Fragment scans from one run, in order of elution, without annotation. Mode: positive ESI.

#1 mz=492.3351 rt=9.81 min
[320.325]=1.00
[104.106]=0.27
[321.330]=0.25
[492.332]=0.24
[150.945]=0.18
[184.069]=0.18
[155.008]=0.17
[429.988]=0.16
[475.334]=0.16
[149.061]=0.12
[198.042]=0.11
[203.072]=0.11
[191.141]=0.10
[418.302]=0.10
[445.265]=0.10
[322.339]=0.10
[151.143]=0.09
[157.020]=0.09
[167.047]=0.09
[266.998]=0.09
[340.188]=0.09
[210.115]=0.09
[338.332]=0.09
[377.019]=0.09
[155.038]=0.09
[223.201]=0.09
[420.377]=0.09
[136.014]=0.09
[245.888]=0.09
[269.942]=0.09
[304.944]=0.09
[321.865]=0.09
[377.741]=0.09
[136.057]=0.09
[187.019]=0.09
[251.925]=0.09

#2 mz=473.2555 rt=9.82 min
[473.257]=1.00
[134.980]=0.35
[339.283]=0.33
[340.287]=0.22
[169.022]=0.20
[209.012]=0.17
[95.082]=0.17
[113.000]=0.17
[379.273]=0.12
[228.164]=0.12
[455.253]=0.12
[471.236]=0.12
[229.116]=0.12
[275.925]=0.12
[186.968]=0.11
[313.273]=0.11
[331.190]=0.11
[338.280]=0.11
[368.016]=0.11
[149.131]=0.11
[133.088]=0.11
[176.988]=0.11
[244.075]=0.11
[176.056]=0.10
[247.237]=0.10
[297.026]=0.10
[132.978]=0.10
[196.952]=0.10
[385.781]=0.10
[203.138]=0.10
[269.133]=0.10
[227.180]=0.10
[289.243]=0.10
[367.741]=0.10
[193.106]=0.09
[310.159]=0.09

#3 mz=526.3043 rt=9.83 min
[341.300]=1.00
[184.069]=0.50
[339.286]=0.30
[354.294]=0.22
[155.008]=0.20
[173.019]=0.19
[342.303]=0.19
[524.363]=0.15
[355.293]=0.11
[229.925]=0.10
[98.980]=0.10
[421.266]=0.10
[267.265]=0.09
[109.101]=0.09
[104.105]=0.08
[247.935]=0.07
[355.319]=0.07
[245.070]=0.07
[506.347]=0.07
[308.283]=0.06
[186.026]=0.06
[285.270]=0.06
[301.136]=0.05
[261.045]=0.05
[212.923]=0.05
[196.950]=0.05
[163.014]=0.05
[196.088]=0.05
[270.024]=0.05
[177.115]=0.05
[340.285]=0.05
[99.002]=0.05
[185.075]=0.05
[276.259]=0.05
[106.051]=0.05
[143.046]=0.05

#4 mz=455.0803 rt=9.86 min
[340.290]=1.00
[169.025]=0.84
[113.000]=0.84
[339.286]=0.33
[341.292]=0.32
[107.085]=0.16
[149.134]=0.15
[170.026]=0.14
[187.038]=0.13
[168.949]=0.13
[313.272]=0.12
[455.079]=0.12
[115.027]=0.11
[121.103]=0.11
[295.357]=0.11
[296.927]=0.11
[155.013]=0.11
[453.297]=0.11
[95.089]=0.10
[171.032]=0.10
[158.963]=0.10
[110.107]=0.10
[94.992]=0.10
[122.099]=0.10
[140.116]=0.10
[194.946]=0.10
[152.147]=0.09
[229.245]=0.09
[342.290]=0.09
[327.179]=0.09
[212.983]=0.09
[176.887]=0.08
[311.254]=0.08
[337.160]=0.08
[210.192]=0.08
[242.849]=0.08

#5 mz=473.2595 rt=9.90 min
[473.259]=1.00
[339.285]=0.60
[134.981]=0.32
[340.286]=0.14
[379.277]=0.14
[209.016]=0.12
[109.103]=0.07
[176.989]=0.06
[380.279]=0.06
[135.113]=0.06
[97.100]=0.05
[136.932]=0.05
[331.188]=0.04
[455.248]=0.04
[206.967]=0.04
[265.247]=0.04
[442.232]=0.04
[471.243]=0.03
[337.270]=0.03
[224.992]=0.03
[339.335]=0.03
[204.979]=0.03
[447.502]=0.03
[145.012]=0.03
[403.209]=0.03
[411.340]=0.03
[100.974]=0.03
[123.117]=0.03
[441.234]=0.03
[240.987]=0.03
[447.221]=0.03
[101.058]=0.03
[323.124]=0.03
[338.031]=0.03
[458.353]=0.03
[169.020]=0.03

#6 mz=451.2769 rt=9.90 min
[169.024]=1.00
[339.286]=0.99
[112.999]=0.71
[340.289]=0.21
[187.034]=0.11
[109.100]=0.07
[170.028]=0.07
[135.115]=0.07
[149.131]=0.04
[121.100]=0.04
[265.249]=0.04
[341.292]=0.03
[95.084]=0.03

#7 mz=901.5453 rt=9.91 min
[169.024]=1.00
[339.286]=0.84
[433.266]=0.42
[340.290]=0.26
[187.035]=0.11
[112.999]=0.11
[474.262]=0.10
[434.274]=0.10
[447.245]=0.08
[473.259]=0.07
[170.026]=0.06
[448.249]=0.05
[247.238]=0.04
[265.249]=0.03
[337.271]=0.03

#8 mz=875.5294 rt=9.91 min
[169.024]=1.00
[339.285]=0.71
[313.271]=0.51
[340.287]=0.20
[112.999]=0.20
[433.270]=0.13
[407.253]=0.13
[170.027]=0.11
[265.250]=0.09
[427.206]=0.09
[434.273]=0.06
[133.086]=0.05
[134.086]=0.05
[124.088]=0.05
[270.127]=0.05
[102.070]=0.05
[96.911]=0.05
[314.221]=0.05
[189.106]=0.05
[447.233]=0.05
[448.245]=0.05
[314.273]=0.04
[394.705]=0.04
[131.083]=0.04
[140.029]=0.04
[526.159]=0.04
[92.058]=0.04
[187.033]=0.04
[168.102]=0.04
[362.192]=0.04
[175.104]=0.04
[328.891]=0.04
[799.744]=0.04
[151.961]=0.04
[169.101]=0.04
[592.587]=0.04

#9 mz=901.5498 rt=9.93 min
[169.024]=1.00
[339.286]=0.81
[433.267]=0.38
[340.290]=0.25
[265.248]=0.13
[187.035]=0.13
[434.271]=0.10
[473.256]=0.09
[447.242]=0.08
[113.000]=0.08
[170.024]=0.06
[474.263]=0.04
[171.030]=0.04
[448.248]=0.04

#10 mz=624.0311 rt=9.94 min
[622.025]=1.00
[540.002]=0.13
[477.986]=0.05
[475.989]=0.03
[558.012]=0.03

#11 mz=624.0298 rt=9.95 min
[622.025]=1.00
[540.002]=0.12
[477.986]=0.05
[558.012]=0.04
[393.966]=0.03

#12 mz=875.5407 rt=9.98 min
[169.026]=1.00
[339.289]=0.50
[313.273]=0.48
[407.257]=0.18
[113.001]=0.18
[187.037]=0.16
[433.274]=0.14
[340.297]=0.10
[170.032]=0.09
[314.280]=0.08
[164.123]=0.06
[408.273]=0.06
[97.099]=0.06
[434.349]=0.06
[447.253]=0.05
[147.121]=0.05
[687.582]=0.05
[495.139]=0.05
[167.083]=0.05
[309.280]=0.05
[129.106]=0.05
[173.086]=0.05
[437.186]=0.05
[582.169]=0.05
[816.428]=0.05
[452.063]=0.05
[645.632]=0.05
[309.864]=0.05
[118.001]=0.05
[409.155]=0.05
[534.690]=0.05
[724.862]=0.05
[52.074]=0.05
[236.142]=0.05
[244.123]=0.05
[265.247]=0.05

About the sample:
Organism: Homo sapiens
Mass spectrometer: maXis
This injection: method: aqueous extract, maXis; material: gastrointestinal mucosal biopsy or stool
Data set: Human dataset
Tags: Human, Gastrointestinal tract
